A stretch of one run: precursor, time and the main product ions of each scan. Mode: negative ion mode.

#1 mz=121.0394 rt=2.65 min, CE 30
major (> 30 %): 79.9573, 93.0206
moderate (10–30 %): 61.9883
minor (≤ 10 %): 66.0097, 81.9532, 94.9807

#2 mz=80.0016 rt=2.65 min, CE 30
major (> 30 %): 80.0016
minor (≤ 10 %): 68.9904

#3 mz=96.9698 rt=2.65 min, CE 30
major (> 30 %): 41.9985, 60.9931, 78.9591, 96.9693
moderate (10–30 %): 49.9445

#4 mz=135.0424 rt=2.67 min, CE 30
major (> 30 %): 109.9420

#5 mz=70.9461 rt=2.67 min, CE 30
major (> 30 %): 70.9460
minor (≤ 10 %): 41.0032, 43.0188, 49.1405, 49.1853, 49.6600

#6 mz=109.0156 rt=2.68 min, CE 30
major (> 30 %): 66.0100, 109.0157

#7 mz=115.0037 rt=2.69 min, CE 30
major (> 30 %): 71.0136

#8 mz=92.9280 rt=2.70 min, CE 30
major (> 30 %): 92.9279
minor (≤ 10 %): 65.0145, 66.0098

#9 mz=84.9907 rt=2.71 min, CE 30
major (> 30 %): 84.9908
moderate (10–30 %): 40.0193, 41.9986

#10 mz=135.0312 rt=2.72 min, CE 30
major (> 30 %): 109.9420

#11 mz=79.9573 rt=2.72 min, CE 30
major (> 30 %): 79.9573
minor (≤ 10 %): 67.5288, 75.4561

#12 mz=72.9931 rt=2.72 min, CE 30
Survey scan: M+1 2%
major (> 30 %): 72.9931
moderate (10–30 %): 44.9982
minor (≤ 10 %): 52.3694, 68.8713, 70.0286, 70.2520

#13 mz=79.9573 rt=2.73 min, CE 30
major (> 30 %): 79.9574
minor (≤ 10 %): 40.8187, 43.5673, 52.4919, 62.0533

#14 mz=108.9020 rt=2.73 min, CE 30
major (> 30 %): 108.9019
moderate (10–30 %): 66.0095
minor (≤ 10 %): 46.9043, 72.9433

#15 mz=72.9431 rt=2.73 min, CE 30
major (> 30 %): 44.9982, 72.9432
moderate (10–30 %): 44.1319, 45.8203, 54.9922, 65.9991
minor (≤ 10 %): 46.6356, 60.9061

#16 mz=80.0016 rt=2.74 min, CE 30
major (> 30 %): 80.0016
minor (≤ 10 %): 63.9624

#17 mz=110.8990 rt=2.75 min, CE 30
major (> 30 %): 41.9985, 68.0255, 110.8991
minor (≤ 10 %): 41.0146, 52.0360, 96.1265

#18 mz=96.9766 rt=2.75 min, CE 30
major (> 30 %): 60.9932, 96.9768
moderate (10–30 %): 41.9986, 78.9594, 81.9525

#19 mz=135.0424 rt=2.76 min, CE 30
major (> 30 %): 109.9420

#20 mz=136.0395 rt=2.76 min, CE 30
major (> 30 %): 109.9421

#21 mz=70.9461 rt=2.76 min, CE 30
major (> 30 %): 70.9463
moderate (10–30 %): 40.6394

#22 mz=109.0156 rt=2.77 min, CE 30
major (> 30 %): 109.0156
moderate (10–30 %): 66.0099

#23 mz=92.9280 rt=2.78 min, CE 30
major (> 30 %): 92.9280
minor (≤ 10 %): 65.0145, 66.0098

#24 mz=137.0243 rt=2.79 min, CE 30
major (> 30 %): 109.9421, 111.9375
minor (≤ 10 %): 110.9465

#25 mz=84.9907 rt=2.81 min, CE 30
major (> 30 %): 84.9906
moderate (10–30 %): 40.0193, 41.0032, 41.9985
minor (≤ 10 %): 66.9158

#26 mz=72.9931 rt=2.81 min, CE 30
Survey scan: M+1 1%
major (> 30 %): 72.9931
moderate (10–30 %): 44.9982
minor (≤ 10 %): 43.9121

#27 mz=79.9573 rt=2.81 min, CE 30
major (> 30 %): 79.9574
minor (≤ 10 %): 63.9626

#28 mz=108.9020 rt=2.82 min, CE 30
major (> 30 %): 108.9020
moderate (10–30 %): 66.0098
minor (≤ 10 %): 40.0419, 52.9268, 60.0614, 65.9983, 81.0538

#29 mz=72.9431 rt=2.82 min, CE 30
major (> 30 %): 44.9982, 72.9431

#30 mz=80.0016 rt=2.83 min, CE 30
major (> 30 %): 79.9574, 80.0016
minor (≤ 10 %): 78.9188, 79.0176

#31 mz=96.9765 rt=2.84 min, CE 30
major (> 30 %): 60.9931, 78.9589, 96.9767
moderate (10–30 %): 41.9986, 73.0226, 77.9698

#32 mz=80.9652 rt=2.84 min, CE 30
major (> 30 %): 80.9652
minor (≤ 10 %): 51.9411, 61.9231

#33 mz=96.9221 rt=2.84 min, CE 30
major (> 30 %): 96.9222
moderate (10–30 %): 60.9931
minor (≤ 10 %): 41.9986, 52.0194, 68.0143, 77.9697, 78.9592, 78.9655, 78.9667, 79.9573, 81.9533

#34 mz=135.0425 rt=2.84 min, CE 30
major (> 30 %): 109.9420

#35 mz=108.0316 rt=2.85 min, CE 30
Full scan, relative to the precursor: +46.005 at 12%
major (> 30 %): 66.0096, 108.0316
moderate (10–30 %): 65.9987, 72.9434

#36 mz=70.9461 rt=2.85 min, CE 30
major (> 30 %): 70.9462
moderate (10–30 %): 62.8566

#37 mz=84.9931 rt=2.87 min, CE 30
major (> 30 %): 84.9907
moderate (10–30 %): 41.0032, 41.9985
minor (≤ 10 %): 40.0194, 59.9679, 61.9432, 64.8911

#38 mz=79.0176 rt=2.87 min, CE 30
major (> 30 %): 79.0176
moderate (10–30 %): 45.4059, 51.6702, 71.5616, 77.4028

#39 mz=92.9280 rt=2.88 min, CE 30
major (> 30 %): 92.9280
minor (≤ 10 %): 65.0145, 66.0097

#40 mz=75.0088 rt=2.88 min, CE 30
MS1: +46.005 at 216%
major (> 30 %): 75.0087
minor (≤ 10 %): 68.9141

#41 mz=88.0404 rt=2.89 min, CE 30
major (> 30 %): 41.0034, 41.9987, 43.0189, 59.0139, 70.9461

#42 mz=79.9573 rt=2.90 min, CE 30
major (> 30 %): 79.9572
minor (≤ 10 %): 47.8576, 63.3471

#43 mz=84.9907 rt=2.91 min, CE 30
major (> 30 %): 84.9907
minor (≤ 10 %): 41.9986, 57.0339

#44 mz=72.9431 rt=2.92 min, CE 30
major (> 30 %): 44.9982, 72.9431
minor (≤ 10 %): 42.6876, 44.8232, 45.9859

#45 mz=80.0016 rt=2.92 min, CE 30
major (> 30 %): 79.9574, 80.0016
minor (≤ 10 %): 78.9189, 78.9593, 79.0177

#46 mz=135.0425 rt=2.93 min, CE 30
major (> 30 %): 109.9420

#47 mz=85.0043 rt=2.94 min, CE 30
major (> 30 %): 85.0044
moderate (10–30 %): 41.9986

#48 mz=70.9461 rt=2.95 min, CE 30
major (> 30 %): 70.9460
moderate (10–30 %): 47.3093, 48.9541

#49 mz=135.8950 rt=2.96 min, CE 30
major (> 30 %): 109.9421

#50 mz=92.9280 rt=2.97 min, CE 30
major (> 30 %): 92.9279
minor (≤ 10 %): 65.0146, 66.0098

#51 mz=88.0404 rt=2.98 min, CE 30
major (> 30 %): 41.0035, 43.0190, 60.9931, 70.9461

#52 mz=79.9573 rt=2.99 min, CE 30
major (> 30 %): 79.9574
minor (≤ 10 %): 46.6009, 56.2785

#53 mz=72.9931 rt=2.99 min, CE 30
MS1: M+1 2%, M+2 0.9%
major (> 30 %): 72.9931
moderate (10–30 %): 44.9982

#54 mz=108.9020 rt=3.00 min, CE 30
major (> 30 %): 66.0096, 108.9022

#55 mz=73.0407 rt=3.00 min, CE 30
major (> 30 %): 44.9982
moderate (10–30 %): 73.0406

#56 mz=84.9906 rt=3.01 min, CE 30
major (> 30 %): 84.9906
minor (≤ 10 %): 41.9986

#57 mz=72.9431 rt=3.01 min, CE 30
major (> 30 %): 44.9982
moderate (10–30 %): 72.9431

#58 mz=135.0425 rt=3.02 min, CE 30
major (> 30 %): 109.9421

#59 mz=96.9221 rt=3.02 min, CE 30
major (> 30 %): 96.9221
moderate (10–30 %): 41.9986, 60.9931, 78.9592
minor (≤ 10 %): 77.9698, 78.9670

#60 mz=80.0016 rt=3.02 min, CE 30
major (> 30 %): 80.0016
minor (≤ 10 %): 40.9637

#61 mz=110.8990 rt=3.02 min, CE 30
major (> 30 %): 41.9986, 68.0255, 110.8992
minor (≤ 10 %): 66.9900

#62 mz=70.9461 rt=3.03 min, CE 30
major (> 30 %): 70.9460
moderate (10–30 %): 41.0035, 48.1160

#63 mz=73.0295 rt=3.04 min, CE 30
major (> 30 %): 44.9982
minor (≤ 10 %): 42.3063, 47.7324, 73.0297

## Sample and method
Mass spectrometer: Thermo Orbitrap Exploris 120
Run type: pooled QC
This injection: chromatography: HILIC; ACQUITY UPLC BEH Amide (150 x 2.1 mm, 1.7 μm); material: Tumor cells
Title: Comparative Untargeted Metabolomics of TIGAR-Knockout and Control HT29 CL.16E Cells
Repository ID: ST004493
